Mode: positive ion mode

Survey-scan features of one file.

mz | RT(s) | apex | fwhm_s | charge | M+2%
102.125 | 868 | 7.1e0 | 4 | - | -
182.963 | 868 | 3.3e1 | 7 | - | -
378.356 | 868 | 1.9e1 | 4 | - | -
161.970 | 868 | 9.1e0 | 4 | - | -
338.334 | 869 | 1.3e1 | 5 | - | -
536.519 | 869 | 1.1e1 | 5 | - | -
478.429 | 869 | 8.1e0 | 2 | - | -
113.964 | 869 | 1.3e1 | 11 | - | -
153.960 | 869 | 5.9e0 | 5 | - | -
620.609 | 870 | 1.2e1 | 4 | - | -
560.524 | 870 | 8.1e0 | 7 | - | -
631.590 | 870 | 6.1e0 | 4 | - | -
101.070 | 871 | 2.5e1 | 11 | - | -
494.467 | 871 | 1.1e1 | 4 | - | -
246.879 | 871 | 6.1e0 | 5 | - | -
367.193 | 871 | 2.4e1 | 2 | - | -
369.189 | 871 | 1.7e1 | 5 | - | -
452.402 | 871 | 1.3e1 | 5 | - | -
639.151 | 871 | 1.1e1 | 5 | - | -
167.984 | 871 | 7.1e0 | 4 | - | -
530.458 | 871 | 6.1e0 | 4 | - | -
624.626 | 872 | 1.1e1 | 4 | - | -
241.888 | 872 | 2.2e1 | 6 | - | -
594.575 | 872 | 1.5e1 | 5 | - | -
422.381 | 872 | 1.3e1 | 7 | - | -
562.524 | 872 | 1.2e1 | 5 | - | -
567.567 | 872 | 1.0e1 | 8 | - | -
110.019 | 873 | 1.7e1 | 21 | - | -
494.475 | 873 | 1.2e1 | 5 | - | -
522.506 | 873 | 1.0e1 | 5 | - | -
338.343 | 874 | 1.4e1 | 4 | - | -
291.604 | 874 | 8.1e0 | 4 | - | -
284.911 | 874 | 2.1e1 | 5 | - | -
137.961 | 875 | 9.1e0 | 8 | - | -
574.528 | 875 | 6.1e0 | 3 | - | -
506.470 | 875 | 1.2e1 | 6 | - | -
449.253 | 875 | 1.0e1 | 4 | - | -
114.014 | 875 | 9.1e0 | 10 | - | -
621.602 | 875 | 7.1e0 | 6 | - | -
536.516 | 876 | 1.6e1 | 6 | - | -
149.022 | 876 | 9.1e0 | 5 | - | -
101.073 | 876 | 3.0e1 | 7 | - | -
592.585 | 876 | 1.7e1 | 3 | - | -
141.982 | 877 | 5.4e1 | 13 | - | -
165.991 | 877 | 1.5e1 | 4 | - | -
565.546 | 877 | 1.1e1 | 3 | - | -
544.482 | 877 | 9.1e0 | 6 | - | -
564.549 | 877 | 1.4e1 | 5 | - | -
686.134 | 877 | 6.1e0 | 3 | - | -
520.487 | 878 | 1.1e1 | 5 | - | -
138.981 | 878 | 1.0e1 | 4 | - | -
142.988 | 878 | 2.2e1 | 5 | - | -
125.973 | 878 | 1.4e1 | 4 | - | -
622.634 | 879 | 1.4e1 | 4 | - | -
504.446 | 879 | 1.0e1 | 4 | - | -
584.481 | 879 | 9.0e0 | 3 | - | -
113.018 | 879 | 3.2e1 | 6 | - | -
142.993 | 879 | 2.9e1 | 3 | - | -
598.477 | 879 | 1.2e1 | 5 | - | -
560.520 | 879 | 1.1e1 | 3 | - | -
575.389 | 879 | 6.1e0 | 4 | - | -
113.521 | 879 | 6.1e0 | 6 | - | -
101.965 | 880 | 6.1e0 | 4 | - | -
284.913 | 880 | 3.1e1 | 6 | - | -
453.766 | 880 | 9.1e0 | 6 | - | -
271.600 | 880 | 9.1e0 | 4 | - | -
103.955 | 880 | 8.1e0 | 4 | - | -
245.879 | 881 | 3.0e1 | 4 | - | -
145.959 | 881 | 3.0e1 | 9 | - | -
158.973 | 881 | 1.6e1 | 4 | - | -
536.179 | 881 | 1.1e1 | 9 | - | -
521.240 | 881 | 9.1e0 | 4 | - | -
560.532 | 881 | 8.1e0 | 5 | - | -
291.893 | 881 | 7.1e0 | 4 | - | -
101.011 | 882 | 1.4e1 | 11 | - | -
532.487 | 882 | 1.2e1 | 3 | - | -
604.555 | 882 | 1.2e1 | 6 | - | -
579.567 | 882 | 1.0e1 | 5 | - | -
483.277 | 882 | 2.8e1 | 5 | - | -
241.888 | 882 | 1.9e1 | 8 | - | -
256.918 | 882 | 1.4e1 | 5 | - | -
113.965 | 882 | 1.3e1 | 6 | - | -
536.199 | 882 | 1.2e1 | 7 | - | -
637.632 | 882 | 1.2e1 | 4 | - | -
290.606 | 883 | 2.2e1 | 4 | - | -
142.989 | 883 | 1.6e1 | 3 | - | -
636.647 | 883 | 1.2e1 | 7 | - | -
605.588 | 883 | 1.1e1 | 4 | - | -
746.543 | 883 | 8.3e0 | 6 | - | -
522.493 | 884 | 1.7e1 | 7 | - | -
965.538 | 884 | 1.5e1 | 5 | - | -
144.988 | 884 | 1.4e1 | 4 | - | -
536.503 | 884 | 1.4e1 | 7 | - | -
528.319 | 884 | 1.2e1 | 5 | - | -
102.129 | 884 | 8.4e0 | 9 | - | -
616.598 | 884 | 8.1e0 | 5 | - | -
290.615 | 884 | 2.0e1 | 5 | - | -
685.114 | 884 | 1.7e1 | 5 | - | -
492.441 | 884 | 1.1e1 | 5 | - | -
540.198 | 885 | 3.0e1 | 5 | - | -
537.180 | 885 | 1.6e1 | 7 | - | -
643.129 | 885 | 6.1e0 | 4 | - | -
682.135 | 886 | 8.1e0 | 4 | - | -
541.180 | 886 | 4.0e1 | 5 | - | -
494.476 | 886 | 1.8e1 | 6 | - | -
606.602 | 886 | 1.6e1 | 3 | - | -
546.496 | 886 | 1.5e1 | 5 | - | -
644.595 | 886 | 1.3e1 | 3 | - | -
658.614 | 887 | 1.3e1 | 4 | - | -
433.237 | 887 | 1.0e1 | 6 | - | -
563.537 | 887 | 9.1e0 | 4 | - | -
650.658 | 887 | 8.7e0 | 3 | - | -
566.563 | 887 | 1.9e1 | 7 | - | -
633.596 | 887 | 1.2e1 | 5 | - | -
146.981 | 887 | 1.1e1 | 5 | - | -
549.511 | 887 | 1.0e1 | 7 | - | -
112.088 | 887 | 9.1e0 | 6 | - | -
449.258 | 888 | 1.9e1 | 5 | - | -
644.619 | 888 | 1.7e1 | 3 | - | -
313.908 | 888 | 1.4e1 | 8 | - | -
541.193 | 888 | 4.3e1 | 7 | - | -
101.070 | 888 | 3.3e1 | 17 | - | -
590.567 | 888 | 1.9e1 | 3 | - | -
674.660 | 888 | 9.5e0 | 8 | - | -
380.340 | 889 | 1.8e1 | 7 | - | -
640.120 | 889 | 1.3e1 | 7 | - | -
424.366 | 889 | 1.2e1 | 3 | - | -
571.452 | 889 | 1.2e1 | 5 | - | -
101.967 | 889 | 7.7e0 | 6 | - | -
578.194 | 889 | 1.6e1 | 4 | - | -
602.565 | 889 | 1.6e1 | 5 | - | -
598.485 | 889 | 1.0e1 | 4 | - | -
578.568 | 890 | 2.5e1 | 5 | - | -
510.486 | 890 | 2.3e1 | 4 | - | -
532.485 | 890 | 1.3e1 | 7 | - | -
663.662 | 890 | 9.1e0 | 3 | - | -
476.425 | 890 | 8.1e0 | 3 | - | -
241.884 | 890 | 1.9e1 | 8 | - | -
635.612 | 890 | 1.5e1 | 3 | - | -
270.603 | 890 | 1.4e1 | 3 | - | -
555.563 | 890 | 9.1e0 | 7 | - | -
645.632 | 890 | 9.1e0 | 6 | - | -
726.697 | 890 | 6.1e0 | 4 | - | -
245.881 | 891 | 3.7e1 | 4 | - | -
618.595 | 891 | 2.2e1 | 5 | - | -
534.490 | 891 | 2.0e1 | 5 | - | -
574.545 | 891 | 1.3e1 | 6 | - | -
600.543 | 891 | 1.1e1 | 5 | - | -
401.292 | 891 | 1.0e1 | 6 | - | -
534.509 | 892 | 2.3e1 | 7 | - | -
144.984 | 892 | 2.1e1 | 3 | - | -
620.613 | 892 | 1.8e1 | 6 | - | -
137.967 | 892 | 1.2e1 | 6 | - | -
182.184 | 892 | 1.2e1 | 4 | - | -
575.495 | 892 | 9.2e0 | 4 | - | -
578.563 | 892 | 1.8e1 | 4 | - | -
158.964 | 892 | 1.5e1 | 8 | - | -
533.487 | 892 | 1.1e1 | 5 | - | -
449.268 | 893 | 2.0e1 | 4 | - | -
507.455 | 893 | 9.6e0 | 4 | - | -
223.990 | 894 | 3.3e1 | 6 | - | -
550.528 | 894 | 2.4e1 | 8 | - | -
608.597 | 894 | 2.1e1 | 4 | - | -
117.958 | 894 | 1.7e1 | 4 | - | -
595.591 | 894 | 1.4e1 | 7 | - | -
543.199 | 894 | 1.2e1 | 4 | - | -
178.989 | 894 | 9.1e0 | 7 | - | -
639.123 | 894 | 1.7e1 | 7 | - | -
523.513 | 894 | 1.0e1 | 8 | - | -
286.914 | 895 | 2.4e1 | 4 | - | -
336.312 | 895 | 1.4e1 | 3 | - | -
691.700 | 895 | 8.3e0 | 5 | - | -
145.954 | 896 | 4.0e1 | 16 | - | -
271.099 | 896 | 1.9e1 | 4 | - | -
101.966 | 896 | 1.2e1 | 3 | - | -
632.598 | 896 | 1.8e1 | 4 | - | -
125.977 | 896 | 1.3e1 | 7 | - | -
228.190 | 896 | 8.8e0 | 4 | - | -
284.908 | 897 | 3.1e1 | 5 | - | -
467.272 | 897 | 2.3e1 | 9 | - | -
536.511 | 897 | 2.1e1 | 11 | - | -
540.547 | 897 | 1.8e1 | 4 | - | -
588.557 | 897 | 1.7e1 | 4 | - | -
560.515 | 897 | 1.7e1 | 4 | - | -
484.487 | 897 | 1.4e1 | 4 | - | -
548.504 | 897 | 2.2e1 | 4 | - | -
286.906 | 897 | 1.8e1 | 8 | - | -
616.563 | 897 | 1.2e1 | 6 | - | -
480.450 | 898 | 1.9e1 | 3 | - | -
114.020 | 898 | 1.9e1 | 5 | - | -
551.517 | 898 | 1.4e1 | 6 | - | -
602.565 | 898 | 1.2e1 | 7 | - | -
714.682 | 898 | 1.0e1 | 9 | - | -
619.602 | 898 | 1.0e1 | 7 | - | -
302.984 | 898 | 1.9e1 | 4 | - | -
401.294 | 898 | 9.1e0 | 4 | - | -
552.548 | 899 | 2.6e1 | 3 | - | -
590.563 | 899 | 2.4e1 | 6 | - | -
596.603 | 899 | 1.9e1 | 4 | - | -
498.492 | 899 | 1.6e1 | 3 | - | -
